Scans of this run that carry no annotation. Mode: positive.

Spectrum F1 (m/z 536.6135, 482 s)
peak;m/z;INTENSITY
1;107.0972;8
2;112.8957;8
3;212.0188;7
4;228.1219;9
5;245.8151;5
6;271.1489;9
7;282.2798;7
8;292.9799;5
9;299.3468;9
10;309.8118;5
11;331.2236;7
12;349.9272;5
13;351.2625;7
14;355.0635;7
15;370.3012;6
16;389.9703;7
17;435.6783;4
18;439.1017;2
19;448.8249;8
20;449.7026;4
21;475.3286;3
22;478.2316;6
23;482.6680;5
24;489.8142;4
25;494.2123;4
26;494.9051;5
27;517.4371;5
28;536.6073;100

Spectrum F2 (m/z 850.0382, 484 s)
peak;m/z;INTENSITY
1;117.0875;91
2;237.9001;31
3;261.1995;21
4;270.9689;28
5;289.1640;24
6;291.2033;41
7;323.1328;45
8;340.0312;21
9;340.9206;20
10;411.9379;25
11;480.0139;20
12;541.4009;20
13;551.6989;36
14;563.9686;33
15;568.6805;29
16;580.9865;29
17;583.9683;21
18;640.8284;27
19;668.4545;42
20;676.9732;23
21;696.0165;28
22;807.8624;30
23;808.0038;100
24;808.0639;21
25;809.0057;52
26;809.9814;24
27;824.9877;33
28;850.0467;67

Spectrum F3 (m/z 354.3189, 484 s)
peak;m/z;INTENSITY
1;97.1026;2
2;98.9867;3
3;99.0601;6
4;99.1245;3
5;103.0531;2
6;111.0606;5
7;113.0771;5
8;118.0758;2
9;131.0805;2
10;144.1161;3
11;145.0866;2
12;147.0802;12
13;148.0851;3
14;161.0959;2
15;239.0603;2
16;253.2852;2
17;267.2592;3
18;289.2497;3
19;298.0430;3
20;313.2896;15
21;314.2923;9
22;314.8572;2
23;331.2273;2
24;331.3025;62
25;332.3071;19
26;333.3060;4
27;349.3165;6
28;354.3156;100

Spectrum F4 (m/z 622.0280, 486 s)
peak;m/z;INTENSITY
1;121.0094;8
2;168.0643;12
3;212.9118;7
4;227.9237;18
5;228.1186;12
6;264.9234;10
7;267.9578;9
8;289.9470;11
9;295.2614;7
10;340.2886;9
11;350.0246;8
12;351.9536;11
13;379.9726;6
14;413.9722;13
15;425.7947;11
16;441.9276;7
17;474.7892;11
18;532.8328;10
19;540.0034;14
20;558.0207;8
21;590.5441;7
22;607.2511;8
23;619.3551;11
24;619.4178;10
25;619.5114;7
26;620.0251;6
27;620.3445;8
28;622.0244;100

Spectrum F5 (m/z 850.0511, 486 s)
peak;m/z;INTENSITY
1;115.1103;27
2;175.1331;24
3;191.1593;25
4;216.9204;19
5;233.1768;47
6;246.9310;13
7;322.9042;26
8;359.9615;18
9;427.2244;17
10;448.3000;17
11;489.9039;12
12;517.0948;13
13;567.9456;17
14;588.8889;15
15;612.8046;14
16;663.7081;38
17;694.6187;16
18;735.3381;18
19;802.2057;15
20;807.3652;19
21;807.9943;100
22;808.0609;25
23;809.0070;27
24;810.0225;14
25;813.5133;18
26;814.6511;19
27;848.3613;19
28;850.0485;58

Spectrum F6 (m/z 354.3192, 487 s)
peak;m/z;INTENSITY
1;78.9883;3
2;99.0619;7
3;107.0523;3
4;113.0781;3
5;117.0765;4
6;118.0778;2
7;121.0702;2
8;125.1254;2
9;131.0882;3
10;132.0907;2
11;147.0819;5
12;161.0956;2
13;184.8916;2
14;211.1832;3
15;226.0094;2
16;228.1143;2
17;253.8746;2
18;295.2819;5
19;313.2898;14
20;314.2990;2
21;314.3266;2
22;331.1623;2
23;331.3022;58
24;332.3081;9
25;333.3078;2
26;337.3137;3
27;337.3454;3
28;354.3175;100

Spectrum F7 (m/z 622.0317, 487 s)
peak;m/z;INTENSITY
1;198.8653;6
2;206.9737;10
3;229.9119;7
4;232.1068;13
5;265.9457;7
6;269.9303;12
7;274.9216;8
8;289.9952;9
9;290.9342;13
10;291.9634;8
11;319.9718;7
12;331.9439;7
13;333.9524;14
14;363.7885;8
15;369.4330;8
16;373.9669;8
17;374.9758;9
18;393.9635;13
19;413.9755;13
20;452.7475;7
21;521.3680;13
22;543.0128;6
23;556.9168;9
24;558.4360;7
25;581.1523;8
26;604.6340;13
27;620.3879;7
28;622.0287;100

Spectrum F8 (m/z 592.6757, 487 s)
peak;m/z;INTENSITY
1;184.8863;7
2;198.8603;6
3;228.1162;8
4;238.9014;7
5;262.9720;3
6;410.0053;7
7;467.1893;5
8;478.8491;4
9;499.8263;8
10;510.6534;4
11;517.9462;7
12;535.6193;8
13;546.3729;4
14;548.9727;7
15;551.0717;4
16;590.3992;8
17;592.6787;100

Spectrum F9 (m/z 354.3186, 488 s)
peak;m/z;INTENSITY
1;89.0391;2
2;95.0829;2
3;99.0646;2
4;109.1020;2
5;111.0619;2
6;113.0795;2
7;118.0760;2
8;131.0925;2
9;138.0691;2
10;145.1018;2
11;149.0743;2
12;167.1751;2
13;245.2319;2
14;251.2792;4
15;297.8432;2
16;311.2792;2
17;313.2887;14
18;314.2940;5
19;315.2914;2
20;320.2286;2
21;331.3018;48
22;332.3068;12
23;333.2992;2
24;333.8168;2
25;334.9464;2
26;336.3068;5
27;349.2983;3
28;354.3167;100

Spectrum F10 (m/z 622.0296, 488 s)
peak;m/z;INTENSITY
1;147.1012;8
2;191.9570;7
3;229.9371;6
4;263.1595;5
5;288.9860;8
6;292.2923;3
7;309.9303;4
8;362.7553;3
9;371.9707;7
10;384.7050;5
11;386.6979;3
12;411.9785;4
13;413.9711;3
14;414.9613;15
15;455.9822;6
16;460.9836;6
17;479.7048;10
18;498.9987;12
19;540.0001;10
20;555.9457;7
21;558.0241;4
22;559.0336;6
23;562.6904;6
24;618.3935;5
25;619.0844;11
26;622.0281;100

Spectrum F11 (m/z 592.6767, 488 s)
peak;m/z;INTENSITY
1;190.9034;11
2;226.9572;9
3;228.1140;22
4;233.0661;9
5;242.8432;8
6;270.1570;7
7;274.7844;11
8;292.7059;14
9;310.9711;8
10;314.7737;7
11;327.3474;10
12;338.8423;6
13;353.2933;14
14;405.0202;6
15;479.3392;6
16;501.8613;2
17;533.7766;6
18;554.8688;2
19;569.5359;7
20;578.5246;12
21;589.3914;11
22;590.5619;7
23;592.6795;100

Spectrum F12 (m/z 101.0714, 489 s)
peak;m/z;INTENSITY
1;100.1145;17
2;101.0097;17
3;101.0688;100
4;101.2409;5

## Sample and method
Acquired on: maXis
Run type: blank
Study: skin swabs
Keywords: skin swabs, lesions
